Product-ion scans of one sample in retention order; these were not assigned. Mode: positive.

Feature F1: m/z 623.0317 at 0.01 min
(289.9318 5), (331.9421 11), (351.9518 8), (373.9556 4), (393.9629 19), (395.9601 5), (413.9691 11), (415.9675 9), (455.9828 19), (457.9796 7), (475.9879 22), (477.9846 37), (478.9861 4), (540.0034 96), (541.0044 10), (558.0146 29), (623.0314 100)

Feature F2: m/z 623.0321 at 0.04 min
(289.9300 4), (331.9422 8), (351.9531 4), (393.9627 15), (395.9608 4), (413.9683 11), (415.9662 11), (455.9811 14), (457.9798 6), (475.9885 17), (477.9838 29), (540.0040 77), (541.0105 9), (558.0145 25), (623.0319 100)

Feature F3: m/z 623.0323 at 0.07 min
(289.9295 5), (290.9142 4), (331.9439 6), (351.9483 6), (393.9626 14), (413.9698 10), (415.9668 10), (455.9829 15), (457.9793 4), (475.9889 15), (477.9858 27), (540.0042 72), (541.0097 8), (558.0157 25), (623.0324 100)

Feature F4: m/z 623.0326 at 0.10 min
(289.9299 5), (290.9124 4), (331.9435 7), (351.9506 6), (393.9628 17), (413.9712 9), (415.9657 8), (455.9831 11), (457.9794 7), (475.9909 18), (477.9858 27), (540.0038 73), (541.0061 7), (558.0142 24), (623.0324 100)

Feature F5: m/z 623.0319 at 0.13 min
(289.9312 6), (331.9449 6), (351.9513 7), (393.9643 14), (413.9704 11), (415.9649 9), (455.9818 11), (457.9816 4), (475.9912 15), (477.9864 28), (540.0033 82), (541.0067 10), (558.0143 22), (623.0325 100)

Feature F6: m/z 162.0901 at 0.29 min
(84.9970 39), (86.0004 2), (102.0623 77), (103.0102 62), (103.0654 5), (104.0135 3), (160.0733 2), (162.0903 100)

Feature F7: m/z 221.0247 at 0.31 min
(84.0138 6), (84.0503 9), (96.0169 3), (102.0256 15), (104.0781 100), (105.0818 3), (116.0453 2), (118.0585 14), (126.0277 2), (130.0609 9), (132.0415 3), (138.0285 5), (144.0411 3), (144.0774 10), (156.0429 2), (176.1066 7)

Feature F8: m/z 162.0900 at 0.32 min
(59.0395 1), (60.0457 3), (70.0290 2), (84.9969 39), (86.0026 3), (98.0307 2), (102.0627 67), (103.0106 53), (103.0646 3), (104.0136 2), (160.0753 2), (162.0901 100)

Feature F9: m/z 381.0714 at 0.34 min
(96.9996 11), (111.0157 9), (122.0331 11), (126.0288 16), (130.0239 25), (138.0320 17), (141.0051 10), (144.0444 11), (156.0138 10), (156.0793 9), (158.0951 28), (171.0179 17), (179.0623 9), (184.0786 15), (188.0721 9), (192.0471 12), (193.0345 15), (194.0622 19), (200.0714 27), (201.0545 9), (202.0412 100), (202.0877 37), (203.0320 18), (205.0504 86), (208.0468 10), (216.1071 12), (221.0194 13), (233.0464 16), (236.1332 9), (238.0531 19), (255.0015 10), (297.0173 16), (297.1345 32), (309.1362 10), (345.1544 10), (381.0688 17)

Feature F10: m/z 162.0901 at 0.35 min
(60.0458 6), (81.0317 4), (82.0324 3), (84.0130 11), (84.9971 50), (85.9991 3), (88.0456 4), (102.0266 8), (102.0621 99), (103.0107 68), (103.0641 3), (104.0141 4), (116.0426 4), (162.0903 100)

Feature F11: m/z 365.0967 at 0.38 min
(95.0184 2), (99.0144 1), (111.0224 2), (119.0214 9), (120.0266 2), (123.0177 11), (127.0107 1), (128.9594 2), (129.0294 4), (130.0270 2), (136.0510 54), (137.0539 6), (147.0196 8), (147.0406 4), (156.9560 2), (165.0331 38), (166.0358 5), (174.9662 2), (181.0678 3), (182.0604 23), (183.0067 3), (183.0649 5), (185.0226 3), (191.0091 2), (192.0456 2), (203.0335 39), (203.1261 1), (204.0402 2), (205.0485 5), (221.0457 2), (227.0381 2), (233.0461 2), (236.1335 2), (239.0277 2), (265.0638 2), (365.0963 100)

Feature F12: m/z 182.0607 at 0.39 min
(77.0058 7), (91.0236 100), (92.0268 5), (95.0192 43), (96.0216 2), (103.0259 3), (105.0154 7), (107.0206 13), (109.0373 3), (118.0374 7), (119.0222 52), (120.0251 5), (123.0180 46), (124.0211 2), (136.0509 61), (137.0535 3), (147.0208 6)

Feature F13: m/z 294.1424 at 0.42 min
(84.9971 3), (86.0649 13), (87.0006 8), (88.0085 11), (96.9983 8), (98.0667 5), (99.0137 2), (100.0098 2), (112.0112 8), (114.0267 2), (126.0285 3), (127.0129 9), (128.0809 10), (132.0759 9), (138.0305 4), (140.0827 3), (143.0333 12), (144.0422 2), (144.0773 3), (156.0434 5), (161.0454 20), (164.0844 6), (168.0800 6), (170.0955 5), (182.0959 2), (194.0977 4), (210.0944 7), (212.1100 34), (213.1125 4), (220.0645 3), (230.1217 100), (231.1256 12), (248.1340 4), (258.1181 43), (259.1226 4), (276.1300 22)

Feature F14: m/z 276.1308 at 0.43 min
(84.0127 14), (84.9961 8), (86.0653 29), (87.0000 25), (88.0086 21), (98.0672 10), (110.0312 10), (111.0157 10), (112.0114 19), (114.0259 9), (126.0285 10), (127.0147 9), (128.0435 13), (128.0809 24), (130.0230 12), (132.0771 21), (138.0288 9), (140.9859 9), (143.0334 17), (156.0401 12), (156.9576 8), (161.0468 42), (164.0831 10), (168.0795 12), (169.0489 10), (170.0953 8), (174.9698 11), (182.0962 10), (194.0967 12), (197.0730 11), (200.0639 13), (212.1103 51), (230.1216 100), (231.1261 17), (258.1173 48), (276.1318 12)

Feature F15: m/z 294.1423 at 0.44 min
(86.0653 11), (86.9999 8), (88.0079 10), (96.9994 5), (98.0672 3), (109.0005 2), (112.0113 9), (127.0127 6), (128.0819 10), (132.0758 7), (138.0302 4), (140.0805 4), (143.0332 10), (144.0777 4), (156.0422 4), (161.0455 21), (164.0842 5), (168.0792 4), (170.0968 3), (194.0963 3), (210.0935 7), (212.1098 30), (213.1132 4), (220.0634 4), (230.1219 100), (231.1264 10), (248.1331 4), (258.1180 41), (259.1232 6), (276.1295 20), (277.1344 2)

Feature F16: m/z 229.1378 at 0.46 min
(70.0315 13), (84.0495 5), (84.9970 2), (96.0502 5), (98.9461 4), (113.9355 2), (114.0275 8), (114.0639 4), (116.0438 5), (124.0506 4), (126.0637 5), (127.0060 2), (142.0618 100), (143.0653 4), (153.0783 7), (167.9888 2), (169.0756 16), (170.0602 3), (182.0086 2), (199.0887 23), (212.9914 3), (229.1373 74)

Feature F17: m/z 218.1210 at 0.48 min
(84.0493 9), (84.9971 100), (86.0008 3), (98.9452 3), (99.0139 16), (123.0542 3), (124.9960 2), (136.9922 2), (144.0780 11), (148.9869 2), (159.0432 5), (170.9818 3), (172.0470 3), (172.0771 3), (184.0863 7), (196.9872 2)

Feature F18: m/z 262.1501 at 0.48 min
(84.0125 4), (84.0486 3), (84.9967 100), (86.0027 3), (86.0662 3), (98.9498 2), (101.0300 6), (103.0103 7), (112.9611 2), (122.0438 2), (127.0048 3), (129.0525 2), (130.9744 2), (135.0600 3), (136.0538 3), (140.0450 2), (142.0632 2), (144.0777 16), (145.0268 3), (148.9872 3), (151.0126 2), (152.9618 4), (153.0009 3), (154.0626 4), (156.9565 3), (159.0406 3), (168.0432 2), (171.0816 2), (188.9869 2), (195.0927 2), (203.0740 3), (218.1028 3), (262.1507 18)

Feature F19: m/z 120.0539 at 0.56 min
(73.9845 3), (77.0061 45), (78.0099 10), (91.0228 37), (92.0260 5), (93.0382 6), (95.0188 18), (102.0168 10), (103.0252 100), (104.0290 10), (105.0156 36), (106.0199 8), (118.0379 11), (120.0534 16)

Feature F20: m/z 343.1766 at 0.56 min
(84.0132 11), (91.0249 5), (109.0729 4), (119.0583 26), (120.0544 17), (121.0576 6), (121.0738 4), (123.0546 4), (129.0421 8), (130.0236 10), (131.0464 10), (136.0507 11), (136.0872 7), (137.0714 14), (146.0723 86), (147.0564 100), (148.0587 9), (150.1038 4), (151.0893 5), (162.0695 3), (164.0846 36), (165.0695 46), (166.0671 11), (167.0689 4), (178.1014 31), (179.0860 23), (180.0837 3), (196.1139 85), (197.0983 39), (198.1009 4), (211.1052 3), (214.1256 6), (257.1135 3), (292.1295 9), (307.1533 20), (325.1637 9)

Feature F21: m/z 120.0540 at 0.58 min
(77.0056 54), (91.0241 46), (92.0286 6), (93.0388 4), (95.0202 22), (102.0161 4), (103.0254 100), (104.0296 13), (105.0156 35), (105.0357 7), (117.0294 4), (118.0364 6), (120.0536 12)

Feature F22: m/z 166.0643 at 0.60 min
(77.0060 9), (79.0221 6), (91.0238 12), (93.0394 8), (95.0190 4), (103.0252 91), (104.0288 7), (105.0163 9), (107.0213 3), (118.0379 2), (119.0451 2), (120.0538 100), (121.0573 8)

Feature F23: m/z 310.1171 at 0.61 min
(84.0128 7), (91.0239 2), (93.0392 4), (107.0571 3), (109.0358 4), (121.0748 5), (129.0445 2), (130.0247 3), (131.0600 22), (148.0879 22), (149.0724 100), (150.0755 3), (166.1004 73), (167.0847 43), (259.1298 3), (277.1409 12), (295.1523 3)

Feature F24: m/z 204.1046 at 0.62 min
(86.0658 9), (88.0081 17), (95.0301 6), (95.0556 7), (98.0673 37), (102.0241 10), (116.0441 5), (143.0680 6), (144.9914 6), (158.0941 100)

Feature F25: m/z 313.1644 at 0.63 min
(84.0129 8), (91.0237 2), (93.0396 5), (107.0574 3), (109.0366 2), (121.0746 4), (129.0418 2), (130.0244 4), (131.0599 22), (132.0620 2), (148.0883 21), (149.0724 100), (150.0760 9), (166.1006 72), (167.0848 45), (168.0886 4), (184.1128 2), (259.1296 3), (277.1411 12), (295.1525 2)

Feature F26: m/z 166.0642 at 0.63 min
(77.0070 5), (79.0215 3), (84.9274 3), (91.0237 13), (93.0396 6), (95.0194 5), (102.0179 2), (103.0254 81), (104.0283 7), (105.0166 7), (105.0409 2), (118.0365 3), (119.0450 3), (120.0539 100), (121.0579 9), (131.0594 3), (132.0553 4), (133.0618 4), (148.0881 15)

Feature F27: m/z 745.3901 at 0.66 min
(130.0244 3), (146.0724 2), (162.0692 3), (176.0858 13), (177.0701 15), (194.0982 17), (195.0827 9), (208.1151 19), (209.0995 7), (226.1270 100), (227.1142 15), (244.1388 42), (245.1421 6), (305.1386 3), (323.1493 4), (337.1662 13), (338.1690 3), (341.1606 5), (355.1775 54), (356.1793 12), (373.1888 86), (374.1920 19), (375.1946 3)

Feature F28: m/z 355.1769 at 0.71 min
(84.0126 11), (109.0362 5), (117.0422 11), (119.0591 7), (121.0377 9), (129.0414 5), (130.0242 9), (134.0714 18), (135.0556 17), (137.0347 38), (138.0414 12), (144.0558 12), (145.0406 15), (145.0643 8), (146.0727 22), (147.0509 5), (149.0724 50), (150.0727 8), (161.0609 21), (162.0687 50), (176.0861 50), (177.0701 100), (178.0736 11), (181.1020 12), (194.0981 23), (195.0821 12), (208.1141 10), (209.0994 11), (226.1272 6), (227.1081 7), (241.1187 10), (287.1259 16), (291.1220 14), (305.1383 10), (337.1657 25), (355.1774 12)

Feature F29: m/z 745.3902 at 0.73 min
(146.0727 3), (162.0692 3), (176.0860 14), (177.0704 16), (194.0981 18), (195.0826 9), (208.1150 20), (209.0999 6), (226.1269 100), (227.1137 17), (228.1172 2), (244.1388 39), (245.1422 6), (305.1379 3), (323.1490 4), (337.1658 13), (338.1682 3), (341.1604 4), (355.1773 54), (356.1789 11), (373.1884 81), (374.1913 17), (375.1940 3)

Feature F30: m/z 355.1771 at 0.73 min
(84.0124 7), (117.0426 9), (119.0584 6), (121.0378 7), (129.0413 4), (130.0242 7), (134.0716 17), (135.0560 13), (137.0348 35), (138.0415 11), (144.0568 12), (145.0404 10), (145.0639 7), (146.0723 17), (147.0465 4), (149.0724 38), (150.0717 5), (161.0612 17), (162.0692 41), (163.0727 5), (176.0858 46), (177.0701 100), (178.0743 10), (181.1025 11), (194.0973 21), (195.0818 11), (208.1151 7), (209.0995 10), (226.1272 9), (227.1084 5), (241.1181 9), (287.1274 15), (291.1213 12), (305.1373 12), (337.1661 17), (355.1783 6)

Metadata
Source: Tricholoma dulciolens
MS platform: impact HD
Extract: methanol
Setting: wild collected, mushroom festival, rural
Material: mushroom fruiting body tissue
Study: Mount Pisgah Mushrooms 2019 Samples
Keywords: Mushrooms, Mount Pisgah
